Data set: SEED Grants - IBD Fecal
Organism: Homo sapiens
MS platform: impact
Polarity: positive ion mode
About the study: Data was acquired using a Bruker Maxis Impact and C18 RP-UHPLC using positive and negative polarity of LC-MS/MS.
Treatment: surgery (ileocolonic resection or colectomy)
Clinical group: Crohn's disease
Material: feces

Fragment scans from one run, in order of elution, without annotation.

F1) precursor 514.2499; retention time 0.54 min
pic 85.029 intensité 95
pic 97.026 intensité 54
pic 127.039 intensité 42
pic 132.105 intensité 82
pic 143.071 intensité 79
pic 144.104 intensité 85
pic 161.069 intensité 65
pic 210.115 intensité 73
pic 212.127 intensité 64
pic 230.140 intensité 446
pic 231.143 intensité 96
pic 248.147 intensité 61
pic 258.134 intensité 448
pic 259.141 intensité 104
pic 276.146 intensité 1000
pic 277.149 intensité 194
pic 496.246 intensité 52

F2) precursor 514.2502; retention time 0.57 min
pic 132.103 intensité 113
pic 143.073 intensité 70
pic 144.102 intensité 99
pic 210.114 intensité 96
pic 212.130 intensité 73
pic 230.140 intensité 349
pic 231.142 intensité 62
pic 248.149 intensité 67
pic 258.135 intensité 370
pic 276.145 intensité 1000
pic 277.146 intensité 103

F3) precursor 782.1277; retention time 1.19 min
pic 144.081 intensité 1000
pic 145.086 intensité 143
pic 161.109 intensité 225
pic 622.029 intensité 227

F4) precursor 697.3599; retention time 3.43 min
pic 622.029 intensité 15
pic 697.362 intensité 1000

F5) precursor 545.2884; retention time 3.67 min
pic 86.099 intensité 39
pic 133.085 intensité 45
pic 180.104 intensité 58
pic 261.131 intensité 44
pic 393.208 intensité 39
pic 520.765 intensité 46
pic 542.281 intensité 271
pic 542.781 intensité 233
pic 543.280 intensité 138
pic 545.287 intensité 1000

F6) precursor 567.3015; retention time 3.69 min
pic 87.045 intensité 26
pic 89.062 intensité 34
pic 133.085 intensité 36
pic 177.111 intensité 38
pic 243.130 intensité 41
pic 542.270 intensité 35
pic 542.782 intensité 27
pic 564.294 intensité 368
pic 564.791 intensité 271
pic 565.292 intensité 150
pic 565.798 intensité 35
pic 567.298 intensité 1000

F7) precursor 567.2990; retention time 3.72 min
pic 89.060 intensité 23
pic 261.134 intensité 28
pic 305.154 intensité 36
pic 349.182 intensité 36
pic 437.233 intensité 28
pic 542.271 intensité 26
pic 542.789 intensité 27
pic 564.291 intensité 340
pic 564.792 intensité 203
pic 565.296 intensité 94
pic 565.798 intensité 24
pic 567.298 intensité 1000

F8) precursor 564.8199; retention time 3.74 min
pic 133.088 intensité 1000
pic 180.101 intensité 535
pic 261.130 intensité 353
pic 542.279 intensité 577

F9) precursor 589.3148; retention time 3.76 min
pic 133.086 intensité 40
pic 173.079 intensité 15
pic 261.132 intensité 17
pic 303.127 intensité 14
pic 305.160 intensité 24
pic 349.183 intensité 21
pic 437.238 intensité 27
pic 558.013 intensité 32
pic 564.295 intensité 36
pic 564.785 intensité 23
pic 586.046 intensité 27
pic 586.302 intensité 282
pic 586.804 intensité 218
pic 587.307 intensité 75
pic 589.314 intensité 1000

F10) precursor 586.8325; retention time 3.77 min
pic 89.062 intensité 453
pic 133.087 intensité 837
pic 251.088 intensité 392
pic 393.208 intensité 397
pic 558.017 intensité 1000
pic 564.291 intensité 636

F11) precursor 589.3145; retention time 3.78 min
pic 89.060 intensité 65
pic 133.089 intensité 71
pic 155.073 intensité 27
pic 166.089 intensité 26
pic 177.110 intensité 53
pic 180.103 intensité 38
pic 243.123 intensité 35
pic 287.148 intensité 24
pic 393.212 intensité 23
pic 437.233 intensité 26
pic 481.261 intensité 23
pic 558.021 intensité 38
pic 564.287 intensité 30
pic 586.304 intensité 321
pic 586.803 intensité 182
pic 587.308 intensité 108
pic 587.802 intensité 36
pic 589.312 intensité 1000

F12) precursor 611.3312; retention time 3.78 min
pic 89.060 intensité 35
pic 133.086 intensité 33
pic 155.071 intensité 22
pic 173.083 intensité 15
pic 177.114 intensité 17
pic 217.104 intensité 18
pic 305.161 intensité 15
pic 343.171 intensité 20
pic 344.170 intensité 24
pic 345.159 intensité 15
pic 393.201 intensité 24
pic 437.241 intensité 21
pic 586.797 intensité 16
pic 608.316 intensité 344
pic 608.819 intensité 183
pic 609.323 intensité 118
pic 609.823 intensité 21
pic 611.325 intensité 1000

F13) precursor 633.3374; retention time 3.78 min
pic 508.182 intensité 47
pic 509.210 intensité 50
pic 609.315 intensité 43
pic 630.329 intensité 223
pic 630.829 intensité 170
pic 631.332 intensité 74
pic 631.827 intensité 40
pic 633.339 intensité 1000

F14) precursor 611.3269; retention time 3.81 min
pic 111.045 intensité 28
pic 113.058 intensité 17
pic 133.086 intensité 68
pic 177.109 intensité 16
pic 303.176 intensité 18
pic 344.167 intensité 19
pic 393.208 intensité 28
pic 586.300 intensité 25
pic 587.323 intensité 17
pic 608.316 intensité 316
pic 608.816 intensité 210
pic 609.314 intensité 106
pic 609.814 intensité 33
pic 611.326 intensité 1000

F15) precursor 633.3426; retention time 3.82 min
pic 89.062 intensité 25
pic 133.086 intensité 30
pic 155.072 intensité 14
pic 177.114 intensité 19
pic 199.098 intensité 12
pic 215.143 intensité 12
pic 305.161 intensité 18
pic 349.184 intensité 12
pic 393.210 intensité 12
pic 437.230 intensité 15
pic 608.317 intensité 21
pic 630.331 intensité 288
pic 630.831 intensité 183
pic 631.330 intensité 124
pic 631.832 intensité 40
pic 633.337 intensité 1000

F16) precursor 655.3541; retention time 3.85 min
pic 89.060 intensité 47
pic 133.085 intensité 48
pic 261.136 intensité 19
pic 349.181 intensité 25
pic 393.211 intensité 34
pic 437.231 intensité 27
pic 630.326 intensité 24
pic 652.342 intensité 292
pic 652.840 intensité 186
pic 653.344 intensité 89
pic 653.852 intensité 20
pic 655.350 intensité 1000

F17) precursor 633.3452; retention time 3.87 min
pic 87.046 intensité 34
pic 89.062 intensité 145
pic 133.088 intensité 275
pic 137.063 intensité 35
pic 155.072 intensité 50
pic 175.097 intensité 47
pic 177.113 intensité 110
pic 199.099 intensité 60
pic 331.166 intensité 41
pic 630.328 intensité 191
pic 630.829 intensité 176
pic 631.334 intensité 76
pic 633.338 intensité 1000

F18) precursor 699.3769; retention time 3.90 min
pic 133.087 intensité 93
pic 177.111 intensité 54
pic 349.180 intensité 34
pic 437.239 intensité 41
pic 481.270 intensité 37
pic 569.319 intensité 34
pic 674.365 intensité 37
pic 696.370 intensité 181
pic 696.870 intensité 116
pic 697.373 intensité 89
pic 697.859 intensité 48
pic 699.379 intensité 1000

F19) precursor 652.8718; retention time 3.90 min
pic 87.047 intensité 182
pic 89.062 intensité 651
pic 111.049 intensité 194
pic 133.087 intensité 1000
pic 177.113 intensité 233
pic 283.177 intensité 206
pic 327.188 intensité 187
pic 437.236 intensité 176

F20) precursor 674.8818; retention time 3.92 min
pic 89.062 intensité 432
pic 133.088 intensité 1000
pic 177.115 intensité 441
pic 393.209 intensité 369
pic 437.240 intensité 230
pic 481.258 intensité 338
pic 525.286 intensité 227

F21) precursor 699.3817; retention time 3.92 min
pic 89.062 intensité 27
pic 120.083 intensité 14
pic 133.085 intensité 71
pic 177.112 intensité 19
pic 180.101 intensité 13
pic 199.097 intensité 13
pic 349.183 intensité 23
pic 393.208 intensité 18
pic 437.239 intensité 29
pic 481.262 intensité 24
pic 482.264 intensité 16
pic 622.032 intensité 15
pic 696.370 intensité 235
pic 696.870 intensité 219
pic 697.371 intensité 101
pic 697.871 intensité 17
pic 699.377 intensité 1000

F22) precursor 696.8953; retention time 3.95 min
pic 89.063 intensité 283
pic 113.058 intensité 236
pic 133.086 intensité 1000
pic 155.073 intensité 253
pic 177.115 intensité 283
pic 239.150 intensité 211
pic 305.161 intensité 258
pic 349.183 intensité 283
pic 393.204 intensité 267
pic 437.229 intensité 386
pic 481.266 intensité 481
pic 525.286 intensité 244
pic 622.028 intensité 281

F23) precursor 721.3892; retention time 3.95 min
pic 87.046 intensité 24
pic 133.089 intensité 30
pic 155.071 intensité 28
pic 331.180 intensité 22
pic 393.213 intensité 26
pic 437.233 intensité 21
pic 463.256 intensité 21
pic 718.380 intensité 243
pic 718.885 intensité 170
pic 719.382 intensité 101
pic 719.874 intensité 28
pic 721.389 intensité 1000

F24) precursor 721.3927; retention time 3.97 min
pic 89.062 intensité 30
pic 111.045 intensité 20
pic 133.089 intensité 75
pic 177.110 intensité 15
pic 305.157 intensité 16
pic 327.203 intensité 21
pic 349.190 intensité 15
pic 393.210 intensité 16
pic 437.239 intensité 30
pic 472.211 intensité 37
pic 481.258 intensité 42
pic 525.287 intensité 21
pic 569.307 intensité 15
pic 718.380 intensité 200
pic 718.884 intensité 191
pic 719.384 intensité 93
pic 719.880 intensité 21
pic 721.390 intensité 1000

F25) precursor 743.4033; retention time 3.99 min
pic 89.061 intensité 41
pic 133.087 intensité 71
pic 217.106 intensité 29
pic 303.053 intensité 24
pic 349.183 intensité 42
pic 393.211 intensité 27
pic 437.235 intensité 38
pic 525.287 intensité 24
pic 570.316 intensité 24
pic 740.395 intensité 277
pic 740.900 intensité 197
pic 741.395 intensité 88
pic 743.402 intensité 1000

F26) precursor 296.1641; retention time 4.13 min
pic 80.051 intensité 106
pic 96.082 intensité 119
pic 110.063 intensité 499
pic 120.082 intensité 75
pic 124.076 intensité 1000
pic 125.083 intensité 493
pic 126.091 intensité 114
pic 136.075 intensité 280
pic 164.069 intensité 293
pic 180.104 intensité 105
pic 211.122 intensité 528
pic 212.129 intensité 163
pic 224.135 intensité 103
pic 225.140 intensité 451
pic 226.144 intensité 118
pic 265.137 intensité 97
pic 269.130 intensité 285
pic 270.133 intensité 146
pic 271.145 intensité 286
pic 283.144 intensité 351
pic 285.160 intensité 842
pic 286.163 intensité 111

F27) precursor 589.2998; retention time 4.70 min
pic 297.123 intensité 65
pic 299.140 intensité 54
pic 343.169 intensité 92
pic 344.176 intensité 131
pic 346.190 intensité 125
pic 360.208 intensité 170
pic 361.212 intensité 51
pic 390.182 intensité 121
pic 403.189 intensité 75
pic 404.196 intensité 184
pic 405.203 intensité 59
pic 419.222 intensité 178
pic 420.224 intensité 57
pic 421.237 intensité 53
pic 445.199 intensité 83
pic 462.203 intensité 1000
pic 463.210 intensité 951
pic 464.215 intensité 522
pic 465.224 intensité 193
pic 466.229 intensité 90
pic 587.286 intensité 280
pic 589.298 intensité 63

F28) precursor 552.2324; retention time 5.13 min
pic 81.073 intensité 53
pic 163.150 intensité 61
pic 357.278 intensité 71
pic 395.228 intensité 479
pic 396.229 intensité 119
pic 413.237 intensité 1000
pic 414.240 intensité 272
pic 415.247 intensité 75
pic 431.248 intensité 379
pic 432.250 intensité 100
pic 449.259 intensité 114
pic 450.257 intensité 69
pic 493.194 intensité 646
pic 494.195 intensité 187
pic 495.193 intensité 52
pic 511.205 intensité 686
pic 512.202 intensité 181
pic 513.206 intensité 67
pic 529.215 intensité 711
pic 530.214 intensité 150
pic 531.224 intensité 58
pic 547.224 intensité 123

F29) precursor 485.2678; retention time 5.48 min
pic 162.113 intensité 1000
pic 163.117 intensité 131
pic 324.162 intensité 92
pic 426.194 intensité 212
pic 427.198 intensité 46

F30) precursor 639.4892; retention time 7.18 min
pic 321.211 intensité 152
pic 339.223 intensité 694
pic 340.223 intensité 116
pic 357.234 intensité 1000
pic 358.235 intensité 175
pic 375.240 intensité 230
pic 376.246 intensité 98
pic 639.483 intensité 178

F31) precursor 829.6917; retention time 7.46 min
pic 829.535 intensité 9
pic 829.688 intensité 1000
pic 829.873 intensité 14

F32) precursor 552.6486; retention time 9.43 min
pic 184.889 intensité 45
pic 550.630 intensité 1000

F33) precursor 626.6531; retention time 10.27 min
pic 190.902 intensité 77
pic 456.991 intensité 48
pic 475.995 intensité 44
pic 477.994 intensité 42
pic 478.992 intensité 61
pic 540.009 intensité 42
pic 541.010 intensité 142
pic 542.013 intensité 63
pic 559.019 intensité 62
pic 560.021 intensité 45
pic 622.027 intensité 54
pic 623.031 intensité 1000
pic 624.034 intensité 803
pic 625.041 intensité 79
